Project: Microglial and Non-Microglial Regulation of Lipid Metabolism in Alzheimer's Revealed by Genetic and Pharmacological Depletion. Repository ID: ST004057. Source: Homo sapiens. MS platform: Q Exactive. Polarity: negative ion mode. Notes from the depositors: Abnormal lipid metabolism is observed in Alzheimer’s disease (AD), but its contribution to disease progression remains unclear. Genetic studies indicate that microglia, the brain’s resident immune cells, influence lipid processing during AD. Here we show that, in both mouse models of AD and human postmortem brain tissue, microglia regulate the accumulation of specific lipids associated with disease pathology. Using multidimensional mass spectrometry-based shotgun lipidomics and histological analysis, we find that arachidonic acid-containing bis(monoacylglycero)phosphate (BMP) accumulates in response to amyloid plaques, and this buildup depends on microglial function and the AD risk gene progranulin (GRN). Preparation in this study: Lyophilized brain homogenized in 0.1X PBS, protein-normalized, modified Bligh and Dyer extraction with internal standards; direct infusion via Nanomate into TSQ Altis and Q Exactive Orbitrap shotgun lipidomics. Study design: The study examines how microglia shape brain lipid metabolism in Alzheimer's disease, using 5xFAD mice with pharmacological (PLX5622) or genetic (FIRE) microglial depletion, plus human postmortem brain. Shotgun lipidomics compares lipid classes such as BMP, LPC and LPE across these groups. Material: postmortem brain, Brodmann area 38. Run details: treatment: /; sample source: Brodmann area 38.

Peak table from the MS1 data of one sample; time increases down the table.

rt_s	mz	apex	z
37	818.497	5.9e4	-
37	848.798	5.6e4	-
37	712.434	5.6e4	-
37	691.522	5.4e4	-
37	724.444	6.9e4	-
39	672.455	4.1e4	-
39	938.824	3.9e4	-
40	915.579	5.4e4	-
40	854.511	5.0e4	-
40	636.345	4.9e4	-
40	824.569	4.9e4	-
40	901.518	4.4e4	-
40	912.479	3.7e4	-
42	759.530	6.1e4	-
42	858.465	5.1e4	-
42	560.330	4.6e4	-
42	701.989	3.2e4	-
42	921.842	7.7e4	-
42	718.460	6.0e4	-
42	720.853	5.8e4	-
42	870.938	5.3e4	-
42	936.930	5.2e4	-
42	869.547	5.2e4	-
42	887.471	5.0e4	-
42	743.536	4.7e4	-
42	828.548	4.6e4	-
42	613.381	4.5e4	-
43	752.544	6.6e4	-
43	844.539	6.2e4	-
43	847.524	5.9e4	-
43	721.331	4.5e4	-
43	658.438	4.2e4	-
43	775.928	4.2e4	-
43	772.479	5.2e4	-
44	807.567	6.7e4	-
44	660.547	5.8e4	-
44	908.530	5.5e4	-
44	727.541	5.0e4	-
44	591.224	4.7e4	-
44	754.423	4.2e4	-
44	756.375	4.1e4	-
44	745.552	5.6e4	-
44	854.547	4.8e4	-
45	973.829	5.0e4	-
45	690.392	4.0e4	-
46	698.965	6.7e4	-
46	892.923	5.5e4	-
46	777.520	5.2e4	-
46	946.484	5.1e4	-
46	680.568	4.4e4	-
46	568.534	4.3e4	-
47	608.314	5.3e4	-
47	738.954	5.3e4	-
47	672.454	5.2e4	-
47	846.784	5.0e4	-
47	659.941	6.6e4	1
48	878.595	4.6e4	-
48	591.224	4.5e4	-
49	994.469	7.6e4	-
49	811.561	6.7e4	-
49	773.988	6.2e4	-
49	631.467	5.6e4	-
49	616.860	4.8e4	-
49	578.341	4.0e4	-
49	556.299	7.7e4	-
49	847.524	7.4e4	-
49	664.341	6.6e4	-
50	856.562	6.6e4	-
50	762.514	6.4e4	-
50	805.551	6.3e4	-
50	579.273	5.1e4	-
51	759.973	7.3e4	-
51	759.530	7.3e4	-
51	781.513	7.2e4	-
51	604.860	7.0e4	-
51	794.497	6.8e4	-
51	566.518	6.7e4	-
51	717.465	5.4e4	-
51	834.260	5.3e4	-
51	709.456	7.2e4	-
52	728.553	5.3e4	-
53	908.633	7.7e4	-
53	982.513	7.5e4	-
53	858.464	7.5e4	-
53	943.796	6.2e4	-
53	581.867	7.6e4	-
53	723.510	7.5e4	-
53	665.434	7.4e4	-
53	593.231	7.3e4	-
53	915.634	6.9e4	-
53	573.479	6.3e4	-
53	724.444	5.7e4	-
53	727.541	5.2e4	-
54	551.185	7.4e4	-
54	646.608	7.2e4	-
54	726.939	7.1e4	-
54	827.513	6.9e4	-
54	835.566	6.6e4	-
54	682.440	6.6e4	-
54	892.923	6.5e4	-
54	854.511	5.9e4	-
54	706.387	5.8e4	-
54	608.314	4.6e4	-
54	869.547	4.1e4	-
54	881.492	6.5e4	-
54	742.933	6.4e4	-
54	724.426	5.8e4	-
55	696.366	7.7e4	-
55	741.484	6.5e4	-
55	756.375	5.0e4	-
56	893.529	6.5e4	-
56	921.842	6.3e4	-
56	823.576	4.4e4	-
58	718.460	6.4e4	-
58	750.476	7.4e4	-
58	759.494	7.3e4	-
58	698.966	5.2e4	-
58	852.527	5.0e4	-
58	844.538	4.8e4	-
58	871.563	4.8e4	-
59	773.486	7.5e4	-
59	960.927	6.5e4	-
59	946.484	6.1e4	-
59	934.522	5.6e4	-
59	759.530	5.5e4	-
59	717.520	5.3e4	-
59	652.340	5.2e4	-
59	887.471	4.3e4	-
59	921.645	7.4e4	-
59	692.460	4.5e4	-
61	842.925	5.3e4	-
62	908.530	5.6e4	-
62	900.615	5.4e4	-
62	701.414	5.1e4	-
62	609.482	4.1e4	-
62	591.224	7.8e4	-
62	619.377	7.5e4	-
62	583.467	7.4e4	-
62	752.544	6.6e4	-
62	679.463	6.5e4	-
62	794.498	6.5e4	-
62	696.366	5.3e4	-
62	616.860	5.1e4	-
62	889.569	5.0e4	-
62	892.479	4.9e4	-
62	672.454	4.5e4	-
63	729.009	6.5e4	-
63	678.356	6.2e4	-
63	838.585	5.8e4	-
63	643.378	4.1e4	-
63	741.378	7.8e4	-
63	762.514	6.5e4	-
63	958.783	5.6e4	-
63	634.331	5.6e4	-
63	743.536	5.2e4	-
64	912.479	5.9e4	-
64	745.551	5.1e4	-
64	712.434	4.7e4	-
64	709.937	5.0e4	-
65	992.916	7.1e4	-
65	552.268	7.1e4	-
65	807.567	7.1e4	-
65	871.563	6.5e4	-
65	872.529	5.8e4	-
65	828.548	5.4e4	-
65	766.565	4.9e4	-
65	845.559	4.6e4	-
65	856.527	4.3e4	-
66	563.499	6.1e4	-
66	593.231	5.2e4	-
67	579.273	5.2e4	-
67	854.546	5.3e4	-
68	626.945	6.0e4	-
68	818.498	5.9e4	-
68	805.551	5.6e4	-
68	608.280	5.3e4	-
69	834.265	5.5e4	-
69	741.482	4.6e4	-
69	583.467	6.2e4	-
69	743.536	5.4e4	-
69	780.581	5.2e4	-
69	580.860	4.6e4	-
69	565.277	3.8e4	-
70	963.482	7.1e4	-
70	772.479	5.8e4	-
70	563.499	5.7e4	-
70	942.919	4.4e4	-
70	857.566	3.9e4	-
70	903.536	5.9e4	-
71	700.981	6.0e4	-
72	675.365	6.7e4	-
72	766.563	4.9e4	-
73	870.938	5.6e4	-
73	578.341	5.0e4	-
73	620.351	6.6e4	-
73	596.351	5.6e4	-
73	838.585	5.5e4	-
73	591.224	5.4e4	-
73	691.522	5.2e4	-
74	900.615	6.9e4	-
